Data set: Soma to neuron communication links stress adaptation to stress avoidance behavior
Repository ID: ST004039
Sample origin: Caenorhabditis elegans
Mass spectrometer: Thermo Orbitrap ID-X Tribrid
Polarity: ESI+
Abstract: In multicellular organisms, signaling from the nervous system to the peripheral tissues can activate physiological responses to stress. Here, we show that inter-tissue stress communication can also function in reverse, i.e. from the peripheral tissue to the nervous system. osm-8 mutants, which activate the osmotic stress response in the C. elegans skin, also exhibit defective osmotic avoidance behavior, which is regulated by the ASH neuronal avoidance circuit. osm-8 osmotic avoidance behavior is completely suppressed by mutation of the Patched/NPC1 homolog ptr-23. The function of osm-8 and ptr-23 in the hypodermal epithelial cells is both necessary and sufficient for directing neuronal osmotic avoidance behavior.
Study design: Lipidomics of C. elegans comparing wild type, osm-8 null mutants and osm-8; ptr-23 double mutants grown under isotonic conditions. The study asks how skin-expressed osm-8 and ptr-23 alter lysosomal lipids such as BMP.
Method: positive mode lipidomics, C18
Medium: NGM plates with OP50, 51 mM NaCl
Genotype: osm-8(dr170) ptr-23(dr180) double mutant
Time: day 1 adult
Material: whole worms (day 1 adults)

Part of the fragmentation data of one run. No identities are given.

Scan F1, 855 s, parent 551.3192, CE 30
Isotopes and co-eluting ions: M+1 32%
strong (>30%): 439.203 495.265
medium (5-30%): 327.078 383.141 496.269
weak (<5%): 440.207

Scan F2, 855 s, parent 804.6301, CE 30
strong (>30%): 184.073 185.076
medium (5-30%): 86.097 186.077 187.081
weak (<5%): 138.960 144.916 441.868

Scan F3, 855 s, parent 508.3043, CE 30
strong (>30%): 72.044 76.011 102.945 158.989 339.291

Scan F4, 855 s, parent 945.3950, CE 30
strong (>30%): 116.031 117.130 188.176 214.156 290.103 297.194 876.206

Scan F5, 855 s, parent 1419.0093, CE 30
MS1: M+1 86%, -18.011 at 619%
strong (>30%): 567.393 613.551 615.534 900.633

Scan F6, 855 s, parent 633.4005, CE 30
strong (>30%): 97.756 242.058 341.432

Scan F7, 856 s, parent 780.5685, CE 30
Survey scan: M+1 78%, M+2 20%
strong (>30%): 118.122

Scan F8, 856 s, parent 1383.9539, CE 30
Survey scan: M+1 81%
strong (>30%): 179.194 288.693 358.290 578.526 579.531 607.394 840.481 1044.555 1054.004 1192.879 1365.941

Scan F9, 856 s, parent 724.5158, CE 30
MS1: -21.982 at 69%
strong (>30%): 102.890 236.273 271.966 495.271 496.268 497.272 552.334 553.332 608.395 609.396 637.739 665.465

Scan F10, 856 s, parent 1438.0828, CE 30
strong (>30%): 184.073
medium (5-30%): 490.632

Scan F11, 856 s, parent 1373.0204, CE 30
strong (>30%): 495.266 496.269 551.328 552.331 607.391 608.394 609.397 663.454 664.457 665.459
medium (5-30%): 439.203 440.209 497.274 553.334

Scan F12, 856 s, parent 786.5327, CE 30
strong (>30%): 184.073

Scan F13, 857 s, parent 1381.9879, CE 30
strong (>30%): 577.519 578.523
medium (5-30%): 242.121 765.913

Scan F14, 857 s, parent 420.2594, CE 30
strong (>30%): 50.948 78.550 78.857 81.398 101.293 120.249 157.203 248.310

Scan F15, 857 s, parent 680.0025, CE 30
strong (>30%): 495.266 551.329 607.391 663.453
medium (5-30%): 439.203

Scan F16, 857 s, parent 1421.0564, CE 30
strong (>30%): 250.253 557.340 560.542 1100.843 1325.945

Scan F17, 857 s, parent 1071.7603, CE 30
strong (>30%): 184.075 251.704 745.974

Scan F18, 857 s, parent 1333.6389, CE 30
strong (>30%): 508.017 1176.158

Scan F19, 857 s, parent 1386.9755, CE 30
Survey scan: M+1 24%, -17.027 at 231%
strong (>30%): 204.976 551.331 552.321 663.445 664.453

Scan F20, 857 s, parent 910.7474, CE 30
strong (>30%): 106.508 172.836 267.286

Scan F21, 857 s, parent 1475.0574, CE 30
strong (>30%): 184.075 424.711 1181.692
medium (5-30%): 172.779

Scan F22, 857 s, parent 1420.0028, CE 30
strong (>30%): 147.038 184.073 503.411 573.729

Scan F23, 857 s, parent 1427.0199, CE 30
strong (>30%): 378.305 715.220 1361.502

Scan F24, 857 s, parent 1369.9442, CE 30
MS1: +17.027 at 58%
strong (>30%): 495.266 551.329 607.391 663.454
medium (5-30%): 439.205 664.460
weak (<5%): 496.270 608.392

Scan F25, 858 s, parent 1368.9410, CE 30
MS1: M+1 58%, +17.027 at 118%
strong (>30%): 495.265 551.331 607.388 663.454
medium (5-30%): 433.001 831.889 950.245

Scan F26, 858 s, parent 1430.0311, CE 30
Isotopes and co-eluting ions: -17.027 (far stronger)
strong (>30%): 402.208 541.122 627.535 685.437

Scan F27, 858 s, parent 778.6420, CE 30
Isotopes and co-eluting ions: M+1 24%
strong (>30%): 184.073 185.076
medium (5-30%): 116.143 186.078
weak (<5%): 86.096

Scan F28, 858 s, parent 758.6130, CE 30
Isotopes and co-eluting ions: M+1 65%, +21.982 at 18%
strong (>30%): 184.073 250.253
medium (5-30%): 238.253 560.542
weak (<5%): 268.265

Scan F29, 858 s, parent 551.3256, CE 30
strong (>30%): 439.203 495.265
medium (5-30%): 327.078 383.140 496.269 551.329
weak (<5%): 440.206

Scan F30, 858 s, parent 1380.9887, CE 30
strong (>30%): 577.518
medium (5-30%): 427.445 486.898 502.185 578.526 883.570 1028.552

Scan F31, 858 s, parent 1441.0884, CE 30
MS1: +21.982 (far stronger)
strong (>30%): 180.798 184.074 245.290 598.451 623.652

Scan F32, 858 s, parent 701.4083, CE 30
strong (>30%): 701.415
medium (5-30%): 78.915 397.328 399.900

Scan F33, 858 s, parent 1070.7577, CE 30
strong (>30%): 111.606 120.369 222.693 344.534 607.392 752.789

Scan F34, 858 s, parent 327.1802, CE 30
strong (>30%): 58.869 82.576 85.293 153.168

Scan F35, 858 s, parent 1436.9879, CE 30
strong (>30%): 184.073 577.514 578.524
medium (5-30%): 196.796 230.819 386.357 608.903

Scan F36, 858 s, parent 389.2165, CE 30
strong (>30%): 61.431 95.801 106.393 232.095 278.184

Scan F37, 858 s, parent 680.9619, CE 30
strong (>30%): 495.266 551.329 552.332 607.391 608.391
medium (5-30%): 439.205 496.270 663.452 664.459

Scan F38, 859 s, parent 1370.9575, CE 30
strong (>30%): 495.266 551.328 607.390 663.453
medium (5-30%): 439.204 552.329 608.394 664.454

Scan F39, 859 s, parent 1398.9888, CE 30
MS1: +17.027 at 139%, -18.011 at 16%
strong (>30%): 170.492 205.234 358.733 402.633 453.790

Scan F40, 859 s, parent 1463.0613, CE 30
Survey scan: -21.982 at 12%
strong (>30%): 184.073
medium (5-30%): 577.521 603.534 604.540

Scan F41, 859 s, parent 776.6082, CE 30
strong (>30%): 184.073
medium (5-30%): 185.077

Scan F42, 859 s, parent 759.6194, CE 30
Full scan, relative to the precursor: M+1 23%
strong (>30%): 184.073
medium (5-30%): 97.076 185.077 250.254 251.257 561.545 591.538 649.886
weak (<5%): 81.018 320.293

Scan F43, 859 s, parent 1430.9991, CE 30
strong (>30%): 249.931 396.312 1021.394

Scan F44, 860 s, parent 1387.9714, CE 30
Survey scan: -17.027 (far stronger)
strong (>30%): 406.460 1006.172 1117.176

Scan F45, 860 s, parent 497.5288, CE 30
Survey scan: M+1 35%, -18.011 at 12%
strong (>30%): 97.101 216.171 216.882 422.266

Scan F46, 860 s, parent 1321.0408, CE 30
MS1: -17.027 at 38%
strong (>30%): 495.266 551.329 607.389 663.454

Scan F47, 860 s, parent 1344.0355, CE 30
strong (>30%): 495.266 496.270 551.328 552.332 607.391 608.395 663.454 664.457
medium (5-30%): 439.205 665.461
weak (<5%): 440.210 553.334 609.395

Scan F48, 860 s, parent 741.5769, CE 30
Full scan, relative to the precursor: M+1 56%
strong (>30%): 250.252 251.257 570.544
medium (5-30%): 164.008 219.887 238.253 561.544 578.521 600.505

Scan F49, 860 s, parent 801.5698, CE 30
strong (>30%): 184.073
medium (5-30%): 185.076

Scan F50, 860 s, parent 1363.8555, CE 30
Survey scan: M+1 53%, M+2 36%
strong (>30%): 281.946 497.445 701.407

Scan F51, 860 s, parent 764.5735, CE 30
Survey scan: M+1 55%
strong (>30%): 102.128

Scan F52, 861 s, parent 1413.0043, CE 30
strong (>30%): 417.655 616.024

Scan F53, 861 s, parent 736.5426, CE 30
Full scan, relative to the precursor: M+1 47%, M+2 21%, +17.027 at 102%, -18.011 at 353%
strong (>30%): 185.128 250.772 331.330 413.254

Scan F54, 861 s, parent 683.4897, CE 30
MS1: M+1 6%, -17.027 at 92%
strong (>30%): 248.810 443.938 498.275 553.334 554.340 666.469

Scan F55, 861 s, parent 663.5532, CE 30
strong (>30%): 495.266 551.328
medium (5-30%): 439.203 496.269 552.332 607.391 663.553
weak (<5%): 383.141

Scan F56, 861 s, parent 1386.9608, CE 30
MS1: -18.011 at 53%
strong (>30%): 188.855 495.481

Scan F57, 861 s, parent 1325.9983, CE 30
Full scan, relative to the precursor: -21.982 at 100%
strong (>30%): 663.557 664.560 685.434 686.439
medium (5-30%): 495.269 551.326 552.331 607.393 608.395
weak (<5%): 687.445

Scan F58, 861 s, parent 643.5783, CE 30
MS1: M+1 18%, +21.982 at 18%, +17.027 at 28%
strong (>30%): 89.060 97.101 111.117 113.060 114.063 133.086 173.082

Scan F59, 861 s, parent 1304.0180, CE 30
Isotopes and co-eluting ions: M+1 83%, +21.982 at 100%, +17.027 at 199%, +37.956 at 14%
strong (>30%): 495.266 551.328 552.331 607.391 608.397 663.562 664.567
medium (5-30%): 439.209 496.272 663.451 664.439 946.082
weak (<5%): 169.206 240.259 428.922

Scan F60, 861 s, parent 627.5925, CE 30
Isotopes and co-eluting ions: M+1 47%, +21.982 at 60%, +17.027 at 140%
strong (>30%): 71.086 89.060 97.101 111.116 133.086 212.978 244.853
